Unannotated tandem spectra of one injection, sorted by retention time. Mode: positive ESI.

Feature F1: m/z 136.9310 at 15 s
peak_list <- data.frame(mz = c(136.9310, 56.9653, 118.9206, 73.0286, 65.0224),
  intensity = c(100, 28, 18, 15, 15))

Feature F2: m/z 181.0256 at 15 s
peak_list <- data.frame(mz = c(139.9879, 181.0256, 163.9993, 121.9775),
  intensity = c(100, 37, 6, 4))

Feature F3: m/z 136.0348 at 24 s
peak_list <- data.frame(mz = c(122.0192, 56.9653, 113.0189, 136.0347, 118.9205, 97.0077, 99.0030, 117.9596, 126.9552, 55.9347, 72.9374, 130.8430, 75.0599, 61.9792),
  intensity = c(100, 40, 35, 29, 17, 9, 8, 8, 7, 7, 6, 6, 5, 5))

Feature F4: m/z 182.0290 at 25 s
peak_list <- data.frame(mz = c(159.0131, 176.9737, 116.9662, 130.9820, 144.9978, 156.9980, 169.8677, 62.9340, 89.0568),
  intensity = c(100, 23, 18, 15, 11, 6, 6, 6, 6))

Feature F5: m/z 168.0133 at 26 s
peak_list <- data.frame(mz = c(144.9974, 130.9817, 116.9661, 105.9631, 140.1072, 150.0920),
  intensity = c(100, 56, 10, 7, 7, 4))

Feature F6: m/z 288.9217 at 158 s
peak_list <- data.frame(mz = c(90.9766, 220.9349, 58.0654, 171.6027, 91.6849, 70.4789, 51.2517),
  intensity = c(100, 19, 10, 6, 5, 5, 5))

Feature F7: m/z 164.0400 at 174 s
peak_list <- data.frame(mz = c(106.0368, 105.0333, 113.9637, 131.9740, 164.0403, 72.9373, 90.9479, 100.0242, 140.9818, 108.0159, 130.0332),
  intensity = c(100, 50, 43, 28, 22, 19, 10, 9, 7, 6, 5))

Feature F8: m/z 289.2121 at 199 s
peak_list <- data.frame(mz = c(90.9766, 170.1537, 220.9345, 197.2412, 282.9669, 145.9062, 144.1638, 97.9163, 53.0662),
  intensity = c(100, 26, 20, 5, 5, 4, 4, 4, 3))

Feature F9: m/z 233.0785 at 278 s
peak_list <- data.frame(mz = c(233.0786, 149.0597, 205.1224, 121.0273, 231.2918, 84.9597, 86.0189, 86.9461, 176.9365, 97.9192),
  intensity = c(100, 25, 12, 7, 7, 7, 6, 6, 6, 6))

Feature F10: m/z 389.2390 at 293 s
peak_list <- data.frame(mz = c(389.2394, 62.9822, 371.2259, 343.1970, 322.0716, 354.4311, 120.9823, 98.8982, 84.9529, 89.9282),
  intensity = c(100, 48, 26, 14, 6, 6, 5, 5, 5, 5))

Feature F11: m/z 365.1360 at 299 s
peak_list <- data.frame(mz = c(365.1362, 307.2717, 262.2145, 126.0526, 240.2321, 280.1672, 328.8655, 95.1145, 86.8837, 80.1070),
  intensity = c(100, 34, 27, 27, 18, 3, 3, 3, 3, 3))

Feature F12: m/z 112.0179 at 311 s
peak_list <- data.frame(mz = c(70.9421, 88.9524, 89.0020, 98.0072, 106.9629, 71.9405, 71.9296, 55.0184),
  intensity = c(100, 59, 26, 21, 15, 8, 5, 4))

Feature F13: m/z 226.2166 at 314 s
peak_list <- data.frame(mz = c(90.9767, 226.2162, 91.0542, 158.9644, 212.2416),
  intensity = c(100, 25, 11, 7, 4))

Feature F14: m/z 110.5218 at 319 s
peak_list <- data.frame(mz = c(87.0042, 77.9990, 96.0093, 88.0043, 97.0095, 72.9374, 90.9477),
  intensity = c(100, 11, 10, 9, 6, 4, 4))

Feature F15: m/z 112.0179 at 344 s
peak_list <- data.frame(mz = c(70.9421, 88.9524, 89.0019, 98.0072, 106.9630, 71.9406, 71.9298, 88.0041),
  intensity = c(100, 56, 28, 19, 14, 9, 5, 4))

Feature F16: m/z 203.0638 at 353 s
peak_list <- data.frame(mz = c(203.0636, 111.9683, 129.9790),
  intensity = c(100, 25, 18))

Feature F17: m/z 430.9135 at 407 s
peak_list <- data.frame(mz = c(311.3134, 90.9766, 158.9639, 226.9512, 310.3104, 312.3185, 255.0457, 361.4336),
  intensity = c(100, 63, 47, 36, 19, 10, 5, 5))

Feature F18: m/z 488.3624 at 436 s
peak_list <- data.frame(mz = c(376.1754, 57.0704, 320.1126, 375.1721, 488.3649, 319.1100, 263.0468, 432.2391, 264.0502, 58.0737, 376.1286, 158.9645, 90.9768, 192.1285, 199.2181, 80.9481, 92.0077, 111.0446, 140.0055),
  intensity = c(100, 43, 42, 42, 34, 33, 29, 24, 18, 7, 7, 5, 4, 4, 4, 4, 4, 3, 3))

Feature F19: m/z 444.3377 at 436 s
peak_list <- data.frame(mz = c(444.3375, 315.0959, 389.1686, 179.0677, 259.0329, 165.9177, 238.9145, 203.1930, 349.7547, 194.0988, 105.9102, 50.0525),
  intensity = c(100, 19, 13, 11, 10, 9, 7, 7, 7, 7, 7, 5))

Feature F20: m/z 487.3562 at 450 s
peak_list <- data.frame(mz = c(375.1720, 319.1096, 487.3597, 57.0704, 263.0471, 431.2338, 346.1004),
  intensity = c(100, 52, 44, 32, 30, 14, 4))

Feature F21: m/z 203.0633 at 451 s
peak_list <- data.frame(mz = c(203.0637, 111.9684, 129.9788, 130.8877, 127.8799, 110.8593, 187.9900, 83.9792, 51.9359),
  intensity = c(100, 24, 14, 5, 5, 5, 4, 4, 3))

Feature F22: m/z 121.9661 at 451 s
peak_list <- data.frame(mz = c(79.0180, 88.0232, 56.9653, 70.0128, 121.9660, 62.9294, 72.9374, 71.9404, 97.0285),
  intensity = c(100, 46, 22, 18, 13, 9, 5, 3, 3))

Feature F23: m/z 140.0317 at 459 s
peak_list <- data.frame(mz = c(116.9719, 74.0967, 57.9353, 114.0886, 98.9841, 98.9616),
  intensity = c(100, 95, 14, 9, 6, 5))

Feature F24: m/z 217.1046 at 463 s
peak_list <- data.frame(mz = c(80.9479, 90.9767, 217.1044, 90.9060),
  intensity = c(100, 38, 35, 5))

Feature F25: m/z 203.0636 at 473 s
peak_list <- data.frame(mz = c(203.0638, 111.9682, 129.9786, 183.1311, 82.9593, 118.9805),
  intensity = c(100, 21, 15, 5, 4, 4))

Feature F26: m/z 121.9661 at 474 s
peak_list <- data.frame(mz = c(79.0180, 88.0232, 121.9660, 56.9652, 62.9294, 70.0128, 72.9373, 71.9403, 90.9474, 97.0282),
  intensity = c(100, 58, 31, 29, 26, 18, 15, 12, 8, 5))

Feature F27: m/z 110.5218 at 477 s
peak_list <- data.frame(mz = c(87.0041, 96.0093, 77.9989, 88.0042, 72.9372, 97.0095),
  intensity = c(100, 10, 9, 7, 3, 3))

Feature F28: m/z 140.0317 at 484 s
peak_list <- data.frame(mz = c(116.9718, 74.0966, 57.9352, 114.0889, 98.9614, 98.9842),
  intensity = c(100, 100, 15, 10, 8, 5))

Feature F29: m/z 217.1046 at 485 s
peak_list <- data.frame(mz = c(80.9479, 217.1047, 90.9765, 188.8490, 146.9605, 161.0495, 127.1551, 54.0582),
  intensity = c(100, 48, 24, 5, 5, 4, 4, 3))

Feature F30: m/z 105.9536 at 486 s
peak_list <- data.frame(mz = c(64.9276, 65.0264, 66.0342, 96.0522),
  intensity = c(100, 21, 12, 7))

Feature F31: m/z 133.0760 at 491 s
peak_list <- data.frame(mz = c(133.0760, 64.9277, 98.0073, 89.0020, 123.9648, 62.9295),
  intensity = c(100, 17, 15, 14, 12, 4))

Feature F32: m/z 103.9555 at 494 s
peak_list <- data.frame(mz = c(62.9295, 58.0656, 60.0812),
  intensity = c(100, 13, 8))

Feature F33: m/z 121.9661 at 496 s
peak_list <- data.frame(mz = c(79.0181, 121.9663, 88.0232, 62.9294, 72.9374, 56.9653, 70.0128, 90.9476, 71.9405, 71.8912, 80.9479, 119.8789, 64.9916),
  intensity = c(100, 83, 53, 50, 23, 17, 15, 15, 11, 10, 9, 9, 8))

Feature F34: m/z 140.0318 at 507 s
peak_list <- data.frame(mz = c(74.0966, 116.9718, 57.9352, 114.0889, 98.9613),
  intensity = c(100, 71, 14, 12, 4))

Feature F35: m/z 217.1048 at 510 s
peak_list <- data.frame(mz = c(80.9479, 217.1049, 90.9766, 107.9856, 59.9381, 118.8634),
  intensity = c(100, 44, 27, 4, 4, 3))

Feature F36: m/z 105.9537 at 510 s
peak_list <- data.frame(mz = c(64.9276, 65.0264, 66.0342, 71.9781),
  intensity = c(100, 11, 5, 4))

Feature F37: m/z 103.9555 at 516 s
peak_list <- data.frame(mz = c(62.9295, 58.0656, 60.0812),
  intensity = c(100, 9, 8))

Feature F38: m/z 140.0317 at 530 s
peak_list <- data.frame(mz = c(74.0967, 116.9718, 57.9353, 114.0889, 98.9608, 110.9988, 86.0721),
  intensity = c(100, 59, 11, 9, 6, 4, 4))

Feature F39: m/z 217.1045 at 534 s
peak_list <- data.frame(mz = c(80.9480, 217.1046, 90.9765, 66.0918),
  intensity = c(100, 99, 27, 4))

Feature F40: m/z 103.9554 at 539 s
peak_list <- data.frame(mz = c(62.9294, 60.0812, 58.0656),
  intensity = c(100, 7, 5))

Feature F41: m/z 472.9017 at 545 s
peak_list <- data.frame(mz = c(361.1926, 64.9778, 200.9523, 305.1301, 417.2544, 249.0684, 279.3465, 141.0716, 57.0704),
  intensity = c(100, 77, 56, 40, 31, 27, 6, 5, 5))

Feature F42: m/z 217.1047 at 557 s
peak_list <- data.frame(mz = c(217.1046, 80.9480, 90.9767, 79.9918, 65.9047),
  intensity = c(100, 81, 18, 5, 5))

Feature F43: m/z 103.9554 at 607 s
peak_list <- data.frame(mz = c(62.9294, 68.5699, 90.7687, 57.1978),
  intensity = c(100, 5, 5, 4))

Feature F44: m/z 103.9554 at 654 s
peak_list <- data.frame(mz = c(62.9294, 89.4432, 97.5793, 91.7808, 64.0129),
  intensity = c(100, 4, 4, 3, 3))

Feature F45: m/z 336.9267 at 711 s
peak_list <- data.frame(mz = c(64.9777, 200.9520),
  intensity = c(100, 12))

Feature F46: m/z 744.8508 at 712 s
peak_list <- data.frame(mz = c(200.9521, 64.9777, 336.9276, 90.9765, 226.9511, 158.9640, 404.9147, 86.1177),
  intensity = c(100, 53, 30, 8, 7, 6, 6, 3))

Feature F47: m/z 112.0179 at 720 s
peak_list <- data.frame(mz = c(70.9421, 88.9524, 89.0019, 98.0072, 106.9629, 71.9405, 88.0043),
  intensity = c(100, 55, 34, 18, 13, 5, 4))

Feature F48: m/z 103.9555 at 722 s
peak_list <- data.frame(mz = c(97.0076, 62.9295, 78.9972, 99.0032, 60.9869),
  intensity = c(100, 69, 17, 7, 6))

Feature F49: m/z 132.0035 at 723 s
peak_list <- data.frame(mz = c(72.9374, 113.9637, 90.9477, 122.0192, 88.0043, 62.9294, 90.9033, 121.9661, 99.0033, 97.0094, 89.0020, 108.9583, 98.0072, 115.9642, 73.0287, 108.9139),
  intensity = c(100, 57, 52, 48, 37, 37, 30, 29, 23, 20, 15, 13, 10, 6, 4, 4))

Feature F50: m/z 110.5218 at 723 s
peak_list <- data.frame(mz = c(87.0041, 77.9989, 88.0042, 72.9373, 96.0093, 90.9476, 97.0095),
  intensity = c(100, 17, 10, 6, 6, 5, 4))

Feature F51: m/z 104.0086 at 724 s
peak_list <- data.frame(mz = c(97.0076, 62.9294, 78.9972, 99.0033, 60.9869),
  intensity = c(100, 48, 15, 7, 6))

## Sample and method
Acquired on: Q Exactive
Study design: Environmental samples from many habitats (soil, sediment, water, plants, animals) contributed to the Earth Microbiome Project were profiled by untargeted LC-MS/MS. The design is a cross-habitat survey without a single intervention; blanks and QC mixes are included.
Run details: run type: blank; method: C18 reversed-phase, positive mode, Q Exactive DDA
Dataset: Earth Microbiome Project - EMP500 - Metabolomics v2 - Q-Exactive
